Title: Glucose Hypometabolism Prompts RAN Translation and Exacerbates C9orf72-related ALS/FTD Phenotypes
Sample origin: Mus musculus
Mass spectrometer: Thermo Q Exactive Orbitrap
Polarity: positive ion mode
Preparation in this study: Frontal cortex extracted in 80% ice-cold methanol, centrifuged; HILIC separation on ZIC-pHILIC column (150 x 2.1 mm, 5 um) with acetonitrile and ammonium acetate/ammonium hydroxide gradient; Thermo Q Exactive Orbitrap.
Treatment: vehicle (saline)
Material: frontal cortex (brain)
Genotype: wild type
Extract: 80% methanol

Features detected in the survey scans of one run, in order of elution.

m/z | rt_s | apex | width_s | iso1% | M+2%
162.008 | 286 | 2.8e4 | 88 | - | -
223.057 | 287 | 3.9e4 | 48 | - | -
444.893 | 287 | 2.6e4 | 20 | - | -
122.081 | 287 | 2.2e4 | 11 | - | -
235.104 | 288 | 2.6e4 | 11 | - | -
162.076 | 288 | 2.3e4 | 56 | - | -
150.077 | 288 | 2.2e4 | 21 | - | -
155.070 | 290 | 2.5e5 | 12 | 10 | -
284.163 | 290 | 1.7e5 | 31 | - | -
111.044 | 290 | 5.8e4 | 15 | - | -
200.106 | 290 | 5.7e4 | 29 | - | -
252.129 | 290 | 3.5e4 | 12 | - | -
176.106 | 290 | 3.1e4 | 24 | - | -
252.156 | 290 | 2.9e4 | 23 | - | -
159.099 | 290 | 2.3e4 | 29 | - | -
240.101 | 291 | 2.6e5 | 17 | 17 | -
293.169 | 291 | 1.6e5 | 18 | - | -
174.185 | 291 | 1.1e5 | 28 | - | -
264.158 | 291 | 6.1e4 | 29 | - | -
279.080 | 291 | 6.0e4 | 12 | - | -
208.132 | 291 | 5.0e4 | 26 | - | -
199.096 | 291 | 3.5e4 | 15 | - | -
201.138 | 292 | 1.4e5 | 36 | - | -
314.180 | 292 | 9.9e4 | 15 | - | -
222.004 | 292 | 5.3e4 | 39 | - | -
170.128 | 292 | 3.2e4 | 20 | - | -
278.139 | 292 | 2.6e4 | 15 | - | -
211.115 | 292 | 2.4e4 | 35 | - | -
253.141 | 292 | 2.3e4 | 12 | - | -
377.144 | 294 | 4.7e4 | 16 | - | -
187.096 | 294 | 4.1e4 | 14 | - | -
285.167 | 294 | 3.4e4 | 31 | - | -
146.081 | 294 | 3.3e4 | 167 | - | -
169.085 | 294 | 2.1e4 | 9 | - | -
204.122 | 295 | 4.2e4 | 18 | - | -
199.038 | 295 | 3.9e4 | 53 | - | -
182.031 | 295 | 3.8e4 | 59 | - | -
210.112 | 296 | 1.7e5 | 45 | - | -
232.169 | 296 | 1.3e5 | 36 | 20 | -
195.148 | 296 | 2.3e4 | 98 | - | -
193.133 | 298 | 3.9e4 | 24 | - | -
280.153 | 298 | 2.1e4 | 15 | - | -
200.022 | 298 | 2.1e4 | 25 | - | -
135.054 | 299 | 3.7e4 | 17 | - | -
208.990 | 299 | 3.2e4 | 110 | - | -
148.111 | 300 | 4.7e4 | 22 | - | -
167.048 | 300 | 3.8e4 | 45 | - | -
160.133 | 301 | 9.3e4 | 12 | - | -
143.117 | 301 | 8.0e4 | 22 | - | -
188.200 | 301 | 4.2e4 | 21 | - | -
250.142 | 301 | 3.7e4 | 22 | - | -
176.139 | 301 | 3.3e4 | 35 | - | -
263.153 | 301 | 2.8e4 | 25 | - | -
169.169 | 301 | 2.1e4 | 8 | - | -
372.076 | 303 | 2.9e5 | 30 | 13 | -
371.079 | 303 | 7.0e4 | 12 | - | -
111.091 | 303 | 6.8e4 | 9 | - | -
136.050 | 303 | 6.5e4 | 9 | - | -
211.143 | 303 | 3.2e4 | 24 | - | -
177.138 | 303 | 2.8e4 | 10 | - | -
210.148 | 303 | 2.6e4 | 14 | - | -
198.112 | 303 | 2.1e4 | 11 | - | -
203.138 | 304 | 1.5e5 | 15 | - | -
154.122 | 304 | 5.9e4 | 30 | - | -
157.133 | 304 | 4.9e4 | 173 | - | -
203.154 | 304 | 4.4e4 | 21 | - | -
192.087 | 304 | 3.9e4 | 6 | - | -
208.074 | 304 | 3.4e4 | 14 | - | -
211.180 | 304 | 2.6e4 | 13 | - | -
164.106 | 305 | 2.6e5 | 16 | 8 | -
130.122 | 305 | 1.6e5 | 15 | - | -
494.016 | 305 | 4.9e4 | 10 | - | -
150.127 | 306 | 2.9e5 | 10 | 11 | -
188.127 | 306 | 9.1e4 | 23 | - | -
192.114 | 306 | 8.0e4 | 16 | - | -
170.153 | 306 | 7.4e4 | 9 | - | -
295.101 | 306 | 7.2e4 | 23 | - | -
186.148 | 306 | 5.5e4 | 31 | - | -
184.111 | 306 | 4.7e4 | 23 | - | -
116.143 | 306 | 4.7e4 | 16 | - | -
169.133 | 306 | 4.2e4 | 16 | - | -
202.179 | 306 | 2.2e4 | 10 | - | -
268.066 | 308 | 1.1e5 | 14 | - | -
216.195 | 308 | 6.7e4 | 25 | - | -
182.190 | 308 | 6.1e4 | 26 | - | -
268.189 | 308 | 5.5e4 | 9 | - | -
146.117 | 308 | 4.7e4 | 18 | - | -
186.112 | 308 | 4.6e4 | 10 | - | -
206.991 | 308 | 4.4e4 | 8 | - | -
160.132 | 309 | 1.7e5 | 12 | - | -
218.211 | 309 | 1.5e5 | 27 | - | -
200.164 | 309 | 9.6e4 | 18 | - | -
481.185 | 309 | 9.2e4 | 6 | - | -
190.122 | 309 | 8.4e4 | 13 | - | -
310.132 | 309 | 7.6e4 | 14 | - | -
168.138 | 309 | 5.4e4 | 5 | - | -
268.126 | 310 | 3.4e5 | 20 | - | -
268.058 | 310 | 1.8e5 | 12 | - | -
268.143 | 310 | 1.6e5 | 10 | - | -
124.112 | 310 | 1.6e5 | 19 | - | -
